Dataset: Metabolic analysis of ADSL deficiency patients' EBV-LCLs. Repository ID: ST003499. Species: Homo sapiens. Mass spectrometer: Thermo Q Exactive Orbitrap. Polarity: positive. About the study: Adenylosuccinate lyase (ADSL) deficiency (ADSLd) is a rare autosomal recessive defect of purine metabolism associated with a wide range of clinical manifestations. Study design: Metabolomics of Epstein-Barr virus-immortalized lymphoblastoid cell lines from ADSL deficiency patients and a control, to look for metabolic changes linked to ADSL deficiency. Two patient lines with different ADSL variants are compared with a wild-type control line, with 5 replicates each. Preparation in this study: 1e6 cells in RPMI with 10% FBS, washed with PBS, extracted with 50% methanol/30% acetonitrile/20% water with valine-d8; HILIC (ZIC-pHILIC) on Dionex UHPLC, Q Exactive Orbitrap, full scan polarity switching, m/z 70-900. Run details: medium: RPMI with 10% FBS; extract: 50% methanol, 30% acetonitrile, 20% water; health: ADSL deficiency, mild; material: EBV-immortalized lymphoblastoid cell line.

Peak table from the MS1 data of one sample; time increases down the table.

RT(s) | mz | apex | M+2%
601 | 163.054 | 1.1e5 | -
601 | 144.102 | 1.1e5 | -
601 | 158.096 | 9.6e4 | -
601 | 200.128 | 9.1e4 | -
601 | 218.110 | 8.9e4 | -
602 | 248.035 | 2.7e5 | -
602 | 143.118 | 2.2e5 | -
602 | 72.081 | 1.7e5 | -
602 | 332.999 | 1.7e5 | -
602 | 198.124 | 1.6e5 | -
602 | 126.074 | 1.6e5 | -
602 | 186.112 | 1.2e5 | -
602 | 231.134 | 1.2e5 | -
602 | 232.040 | 1.2e5 | -
602 | 184.097 | 1.0e5 | -
602 | 212.011 | 9.6e4 | -
602 | 160.181 | 9.1e4 | -
602 | 166.086 | 9.0e4 | -
602 | 74.060 | 8.1e4 | -
604 | 213.022 | 2.9e5 | -
604 | 332.185 | 2.1e5 | -
604 | 187.108 | 1.9e5 | -
604 | 367.164 | 1.8e5 | -
604 | 526.431 | 1.4e5 | -
604 | 235.154 | 1.1e5 | -
604 | 188.128 | 1.1e5 | -
605 | 427.154 | 2.4e5 | -
605 | 217.129 | 2.3e5 | -
605 | 249.134 | 2.3e5 | -
605 | 248.170 | 2.2e5 | -
605 | 231.033 | 1.9e5 | -
605 | 138.055 | 1.8e5 | -
605 | 382.200 | 1.6e5 | -
605 | 126.136 | 1.5e5 | -
605 | 375.198 | 1.4e5 | -
606 | 339.621 | 4.0e5 | -
606 | 656.251 | 2.1e5 | -
606 | 570.178 | 1.7e5 | -
606 | 251.055 | 1.6e5 | -
606 | 236.081 | 1.4e5 | -
607 | 527.142 | 7.1e5 | -
607 | 695.192 | 3.0e5 | -
607 | 252.048 | 1.8e5 | -
609 | 380.146 | 9.0e5 | -
609 | 98.984 | 3.3e5 | -
609 | 505.160 | 3.2e5 | -
609 | 468.389 | 2.5e5 | -
610 | 359.091 | 6.3e5 | -
610 | 85.048 | 5.8e5 | -
610 | 130.092 | 4.1e5 | -
610 | 171.061 | 3.5e5 | -
610 | 192.040 | 2.9e5 | -
610 | 267.076 | 2.4e5 | -
611 | 147.090 | 7.9e5 | -
611 | 130.041 | 7.6e5 | -
611 | 130.008 | 6.8e5 | -
611 | 147.053 | 5.9e5 | -
611 | 130.062 | 4.7e5 | -
611 | 130.030 | 3.5e5 | -
611 | 112.039 | 2.7e5 | -
611 | 528.144 | 1.8e5 | -
611 | 234.083 | 1.4e5 | -
611 | 263.074 | 1.2e5 | -
611 | 521.125 | 1.1e5 | -
612 | 107.060 | 2.7e5 | -
612 | 810.131 | 1.4e5 | -
612 | 516.149 | 1.1e5 | -
614 | 81.045 | 6.9e5 | -
614 | 193.058 | 3.4e5 | -
614 | 226.050 | 2.9e5 | -
614 | 331.092 | 1.5e5 | -
614 | 91.979 | 1.1e5 | -
615 | 293.145 | 7.9e5 | -
615 | 172.074 | 3.6e5 | -
615 | 212.062 | 2.6e5 | -
615 | 477.162 | 1.4e5 | -
615 | 85.028 | 1.2e5 | -
616 | 423.182 | 6.6e5 | -
616 | 130.010 | 6.5e5 | -
616 | 340.154 | 4.9e5 | -
616 | 97.040 | 3.8e5 | -
616 | 207.159 | 2.6e5 | -
616 | 499.143 | 1.5e5 | -
616 | 250.025 | 1.4e5 | -
616 | 75.031 | 1.0e5 | -
617 | 90.055 | 8.2e5 | -
617 | 87.055 | 7.5e5 | -
617 | 116.034 | 7.3e5 | -
617 | 236.073 | 7.0e5 | -
617 | 212.085 | 5.1e5 | -
617 | 323.094 | 3.3e5 | -
617 | 173.081 | 2.9e5 | -
617 | 149.077 | 2.5e5 | -
617 | 301.112 | 2.3e5 | -
617 | 146.644 | 2.3e5 | -
617 | 344.149 | 8.4e4 | -
619 | 74.096 | 6.8e5 | -
619 | 102.068 | 2.1e5 | -
619 | 405.209 | 2.0e5 | -
619 | 162.112 | 1.9e5 | -
